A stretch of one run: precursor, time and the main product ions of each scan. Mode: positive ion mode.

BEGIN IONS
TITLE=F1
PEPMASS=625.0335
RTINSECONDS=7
455.9857 2
475.9941 3
477.9883 5
540.0058 11
558.0154 4
622.0287 100
623.0313 18
END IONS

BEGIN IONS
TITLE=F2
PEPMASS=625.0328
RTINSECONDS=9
393.9702 3
455.9865 2
475.9939 3
477.9895 4
540.0060 12
558.0160 4
622.0289 100
623.0319 18
END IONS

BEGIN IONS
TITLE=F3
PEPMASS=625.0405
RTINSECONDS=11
393.9699 3
455.9859 2
475.9930 2
477.9892 5
540.0059 12
558.0167 4
622.0290 100
623.0316 17
END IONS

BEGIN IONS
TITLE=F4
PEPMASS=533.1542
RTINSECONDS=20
182.0312 3
191.0391 27
195.0877 11
200.0439 20
209.0574 2
242.0546 4
261.0287 5
263.0606 17
272.0641 39
279.0398 11
281.0705 17
321.0492 14
332.0854 4
344.0866 8
353.0914 28
354.0956 3
362.0968 100
363.0591 2
363.1000 13
364.0933 3
365.1105 2
381.0663 4
END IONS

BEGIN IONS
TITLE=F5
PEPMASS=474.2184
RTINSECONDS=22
86.0964 38
132.0761 9
132.1012 100
145.0522 8
279.0359 11
353.0971 5
END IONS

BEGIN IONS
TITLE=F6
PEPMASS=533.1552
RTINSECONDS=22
127.0394 4
161.0279 5
170.0317 4
182.0326 13
191.0381 43
195.0881 10
200.0440 42
254.0582 5
261.0295 7
263.0598 31
272.0648 43
273.0683 3
279.0374 9
281.0690 25
321.0518 14
344.0851 13
353.0917 50
354.0946 3
362.0969 100
363.0708 5
363.0963 6
381.0698 10
END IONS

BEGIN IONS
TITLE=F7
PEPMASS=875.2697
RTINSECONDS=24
353.0915 6
362.0969 100
363.0974 9
533.1557 10
533.6539 6
END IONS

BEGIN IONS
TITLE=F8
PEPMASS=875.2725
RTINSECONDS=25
353.0914 5
362.0972 100
363.0994 11
533.1552 10
533.6567 4
534.1599 4
END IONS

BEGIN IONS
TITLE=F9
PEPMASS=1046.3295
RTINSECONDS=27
163.0585 8
325.1115 25
360.1455 5
362.0988 100
363.1063 9
365.1037 92
366.1029 13
533.1542 44
533.6628 19
534.1619 7
END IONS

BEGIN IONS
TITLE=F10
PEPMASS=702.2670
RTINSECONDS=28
145.0477 4
163.0597 14
272.0663 3
281.0702 3
325.1130 4
344.0825 2
353.0910 10
362.0957 43
363.0984 2
365.1052 100
366.1086 3
END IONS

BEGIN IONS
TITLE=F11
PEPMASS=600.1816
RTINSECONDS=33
258.0642 10
261.0271 4
276.0746 32
277.0809 6
279.0357 9
294.0845 11
350.0780 5
369.1017 4
381.0766 6
432.1235 5
462.1320 7
480.1396 100
481.1419 16
482.1414 4
540.1714 4
600.1754 14
END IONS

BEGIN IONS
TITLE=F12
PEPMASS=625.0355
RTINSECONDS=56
393.9710 3
455.9868 2
475.9926 2
477.9886 5
540.0062 12
558.0168 4
622.0291 100
623.0323 17
END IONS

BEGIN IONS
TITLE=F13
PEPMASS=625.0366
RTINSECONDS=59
393.9690 2
455.9870 2
475.9936 3
477.9893 5
540.0056 12
558.0164 4
622.0291 100
623.0319 18
END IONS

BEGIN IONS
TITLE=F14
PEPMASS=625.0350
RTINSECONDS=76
393.9704 2
455.9871 2
475.9933 3
477.9885 4
540.0063 11
558.0171 4
622.0289 100
623.0319 18
END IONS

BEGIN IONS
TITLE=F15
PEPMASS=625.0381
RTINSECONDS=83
393.9698 2
475.9933 2
477.9896 4
540.0053 11
558.0156 4
622.0291 100
623.0314 18
END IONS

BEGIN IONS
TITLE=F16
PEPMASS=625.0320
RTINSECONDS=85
393.9695 2
475.9919 3
477.9879 4
540.0065 10
558.0150 4
622.0289 100
623.0315 17
END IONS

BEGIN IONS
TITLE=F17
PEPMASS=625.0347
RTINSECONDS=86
393.9707 3
475.9936 2
477.9885 5
540.0057 11
558.0158 4
622.0292 100
623.0319 18
END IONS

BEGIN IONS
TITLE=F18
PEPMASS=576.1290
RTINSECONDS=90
105.0331 15
174.0212 12
180.0662 8
192.0316 24
210.0425 44
218.0120 26
228.0530 28
236.0217 70
237.0235 9
254.0326 100
255.0381 13
272.0444 29
327.1006 37
328.1060 9
345.1118 27
353.0784 10
371.0902 11
397.0707 44
398.0758 17
415.0803 81
416.0855 18
471.0370 9
END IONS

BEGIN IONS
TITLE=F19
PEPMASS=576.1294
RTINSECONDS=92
105.0328 18
174.0233 14
180.0627 12
192.0323 22
210.0437 37
218.0104 35
228.0517 20
236.0222 72
254.0332 100
255.0407 13
272.0439 22
327.1011 30
328.1027 9
345.1124 22
353.0810 8
371.0886 13
397.0695 40
398.0751 13
415.0807 84
416.0833 16
453.0337 6
510.0476 7
END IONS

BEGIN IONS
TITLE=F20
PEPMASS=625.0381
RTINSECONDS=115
393.9691 3
455.9864 2
475.9940 3
477.9891 5
540.0054 12
558.0165 4
622.0285 100
623.0311 18
END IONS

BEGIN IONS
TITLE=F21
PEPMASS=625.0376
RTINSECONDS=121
393.9701 2
455.9871 2
475.9937 3
477.9899 5
540.0060 11
558.0156 4
622.0287 100
623.0319 18
END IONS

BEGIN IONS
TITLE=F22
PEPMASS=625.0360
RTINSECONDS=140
393.9698 3
413.9780 2
455.9871 3
475.9935 3
477.9884 5
540.0048 12
558.0168 4
622.0291 100
623.0312 17
END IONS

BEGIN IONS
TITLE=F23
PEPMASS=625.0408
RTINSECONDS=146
393.9694 2
475.9929 2
477.9902 4
540.0059 12
558.0168 4
622.0287 100
623.0314 16
END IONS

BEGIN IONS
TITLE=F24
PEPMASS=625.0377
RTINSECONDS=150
393.9701 2
455.9861 2
475.9933 3
477.9886 4
540.0060 12
558.0161 4
622.0290 100
623.0317 18
END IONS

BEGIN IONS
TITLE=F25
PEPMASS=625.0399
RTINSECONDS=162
393.9695 2
475.9929 3
477.9894 4
540.0062 11
558.0166 4
622.0289 100
623.0319 16
END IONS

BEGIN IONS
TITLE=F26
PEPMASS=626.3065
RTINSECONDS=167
384.2719 2
415.9717 2
456.9879 2
476.9934 3
477.9926 3
478.9912 4
540.0077 4
541.0099 12
542.0081 3
559.0190 5
622.0244 6
623.0316 100
624.0347 24
END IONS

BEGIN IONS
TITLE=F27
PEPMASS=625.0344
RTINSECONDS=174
393.9711 2
475.9938 3
477.9892 4
540.0062 11
558.0157 4
622.0291 100
623.0312 18
END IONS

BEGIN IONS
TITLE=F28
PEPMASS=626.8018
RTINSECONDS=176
394.9716 3
477.0051 3
478.9984 3
479.9897 3
541.0020 5
542.0126 9
559.0129 3
560.0181 4
622.0316 3
623.0305 41
624.0341 100
625.0306 14
END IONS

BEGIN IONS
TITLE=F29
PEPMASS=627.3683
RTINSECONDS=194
169.1317 5
217.1199 8
318.1711 5
542.0085 14
623.0182 6
624.0341 100
625.0381 23
627.3764 5
END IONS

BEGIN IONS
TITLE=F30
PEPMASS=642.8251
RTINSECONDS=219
70.0656 5
72.0825 5
155.0804 16
205.0827 9
302.1345 100
303.1424 9
371.2371 6
528.2862 7
602.0125 7
629.3305 6
640.2946 5
END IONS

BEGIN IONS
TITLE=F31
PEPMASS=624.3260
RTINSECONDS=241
393.9688 2
475.9936 2
477.9888 4
540.0055 11
558.0152 4
622.0287 100
END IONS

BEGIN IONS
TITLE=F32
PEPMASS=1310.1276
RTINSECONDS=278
169.0972 7
183.1483 12
211.1436 15
212.1041 8
256.1311 8
318.1834 8
415.2344 52
416.2362 17
490.2281 7
534.2166 12
546.2785 18
587.2429 7
605.2566 38
606.2667 14
647.3105 11
690.3500 21
700.3334 10
718.3428 50
719.3459 24
929.4357 7
1207.5706 7
1310.1288 100
END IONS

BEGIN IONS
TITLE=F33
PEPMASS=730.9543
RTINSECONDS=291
70.0654 10
169.1330 100
170.1348 10
183.1486 17
197.1278 82
198.1306 11
211.1440 19
231.1701 26
310.2108 31
461.7689 10
510.8066 31
511.3025 12
559.3303 20
559.8320 21
601.8737 11
602.3778 11
615.8712 35
616.3715 34
616.8712 15
672.4200 21
672.9153 15
730.9507 45
END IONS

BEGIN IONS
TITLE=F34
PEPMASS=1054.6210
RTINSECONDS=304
136.0747 66
181.0966 21
183.1470 19
199.1790 37
211.1439 17
227.1743 67
231.1678 17
258.1082 29
292.1278 96
390.2381 31
405.2148 23
421.1701 65
422.1735 18
428.2152 18
441.3076 43
518.2972 38
534.2579 26
619.3454 23
647.3403 95
648.3428 31
956.5474 20
1054.6229 100
END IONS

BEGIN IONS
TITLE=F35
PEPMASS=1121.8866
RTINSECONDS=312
120.0792 41
136.0745 64
169.1330 87
185.1628 47
197.1283 84
211.1414 35
213.1590 55
231.1703 59
292.1291 47
310.2122 77
421.1711 54
441.3066 73
730.9512 100
731.4542 69
743.7421 37
744.0809 47
744.4147 31
1008.5438 47
1008.8799 34
1009.2170 41
1094.6781 47
1095.6758 33
END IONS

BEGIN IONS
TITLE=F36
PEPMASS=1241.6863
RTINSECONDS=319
261.1232 58
441.3073 79
613.8011 39
649.3210 85
722.8521 40
730.9533 59
731.4530 66
734.3714 71
734.8765 52
779.4022 54
807.9067 57
808.4095 46
864.4525 100
864.9510 69
865.4535 43
920.9962 52
921.4973 61
1094.6736 53
1131.0771 66
1131.5786 73
1151.6924 88
1152.6947 55
END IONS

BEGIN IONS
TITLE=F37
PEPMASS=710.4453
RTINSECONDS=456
710.4437 100
710.9453 92
END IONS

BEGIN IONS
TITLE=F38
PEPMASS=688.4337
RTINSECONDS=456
133.0816 2
144.0768 2
688.4304 100
END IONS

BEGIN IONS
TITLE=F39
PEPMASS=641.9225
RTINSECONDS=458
487.2864 98
639.4081 100
END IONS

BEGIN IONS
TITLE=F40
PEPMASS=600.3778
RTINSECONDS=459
597.3749 3
600.3768 100
END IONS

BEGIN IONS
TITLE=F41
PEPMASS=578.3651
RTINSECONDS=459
144.0751 1
575.3550 2
578.3643 100
END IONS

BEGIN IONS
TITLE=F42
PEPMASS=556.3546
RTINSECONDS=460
89.0603 2
133.0848 2
553.3408 3
556.3514 100
END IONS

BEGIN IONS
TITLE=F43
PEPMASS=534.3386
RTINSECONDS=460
89.0599 4
531.8369 4
534.3384 100
END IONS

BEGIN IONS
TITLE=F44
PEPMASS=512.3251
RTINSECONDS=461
509.3139 5
512.3240 100
END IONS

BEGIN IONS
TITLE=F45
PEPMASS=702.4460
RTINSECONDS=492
184.0711 9
519.2653 7
520.2698 5
702.4444 100
END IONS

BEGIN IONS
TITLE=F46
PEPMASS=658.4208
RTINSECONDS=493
133.0878 4
658.4191 100
END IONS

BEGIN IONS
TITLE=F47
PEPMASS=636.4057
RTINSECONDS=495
184.0726 5
519.2769 5
636.4073 100
END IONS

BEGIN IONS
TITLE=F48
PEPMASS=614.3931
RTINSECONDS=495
614.3925 100
END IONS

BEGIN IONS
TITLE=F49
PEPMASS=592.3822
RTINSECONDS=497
184.0731 31
592.3772 100
END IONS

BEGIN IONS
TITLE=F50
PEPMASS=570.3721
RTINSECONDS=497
570.3661 100
570.8695 68
END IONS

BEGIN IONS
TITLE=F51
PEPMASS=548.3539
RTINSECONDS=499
184.0695 5
548.3529 100
END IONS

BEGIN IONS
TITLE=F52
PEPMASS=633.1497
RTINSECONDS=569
225.0502 1
285.0105 3
329.2478 1
355.0730 2
357.0649 3
358.0739 2
633.1494 100
END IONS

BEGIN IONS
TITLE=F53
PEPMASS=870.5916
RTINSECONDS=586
870.5942 100
END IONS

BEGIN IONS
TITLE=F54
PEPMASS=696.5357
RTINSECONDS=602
184.0719 5
262.2516 5
359.2641 3
514.4595 11
515.4670 4
638.4561 8
639.4551 4
696.5375 100
END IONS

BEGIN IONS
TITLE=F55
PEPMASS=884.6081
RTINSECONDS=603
715.5900 1
884.6085 100
END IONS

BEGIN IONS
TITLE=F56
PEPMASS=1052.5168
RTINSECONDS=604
884.6094 100
885.6098 57
886.6158 22
887.6339 4
END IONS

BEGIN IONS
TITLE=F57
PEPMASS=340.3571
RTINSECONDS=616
125.0001 6
184.0727 20
236.2123 4
236.2345 6
264.2675 5
340.3567 100
END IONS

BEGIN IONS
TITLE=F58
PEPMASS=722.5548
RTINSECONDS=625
184.0721 1
560.4968 1
722.5547 100
END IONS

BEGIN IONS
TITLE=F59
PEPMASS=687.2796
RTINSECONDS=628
99.0816 3
164.0074 3
184.0729 19
195.0861 6
215.1331 3
237.1089 4
409.3296 9
411.3454 5
431.3143 8
519.3654 100
520.3694 45
543.4400 4
545.3831 8
547.4667 4
551.5082 3
641.4122 3
685.4701 8
END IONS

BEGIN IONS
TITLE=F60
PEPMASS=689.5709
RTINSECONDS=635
184.0737 24
411.3477 11
433.3308 10
547.4769 14
551.5101 9
571.4014 6
572.4010 6
573.4942 5
687.4837 16
689.5704 100
END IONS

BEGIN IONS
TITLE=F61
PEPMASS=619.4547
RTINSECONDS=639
155.1437 5
293.2123 6
299.2202 6
321.2400 12
322.2443 6
327.2514 5
331.9540 8
351.9598 5
393.9696 17
413.9767 9
415.9697 11
447.3086 8
455.9897 11
457.9810 4
475.9915 18
477.9896 33
531.4048 15
540.0056 83
541.0092 6
558.0167 30
617.4706 4
619.4528 100
END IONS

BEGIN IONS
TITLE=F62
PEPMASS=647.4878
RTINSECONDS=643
293.2069 5
319.2259 12
383.3171 6
419.2785 5
473.3249 7
475.3368 5
521.3798 16
522.3820 6
529.3850 9
530.3956 4
557.4142 8
644.4615 13
645.4700 100
647.4854 52
END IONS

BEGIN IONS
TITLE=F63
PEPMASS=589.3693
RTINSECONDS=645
299.2198 7
310.3039 6
321.2034 6
327.2539 9
383.3170 7
411.3451 11
433.3178 5
521.3804 100
522.3830 30
523.3883 8
587.5511 32
END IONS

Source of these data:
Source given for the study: food metagenome
Acquired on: maXis
Method: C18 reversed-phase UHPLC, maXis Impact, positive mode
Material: cow milk
Extract: ethanol
Project: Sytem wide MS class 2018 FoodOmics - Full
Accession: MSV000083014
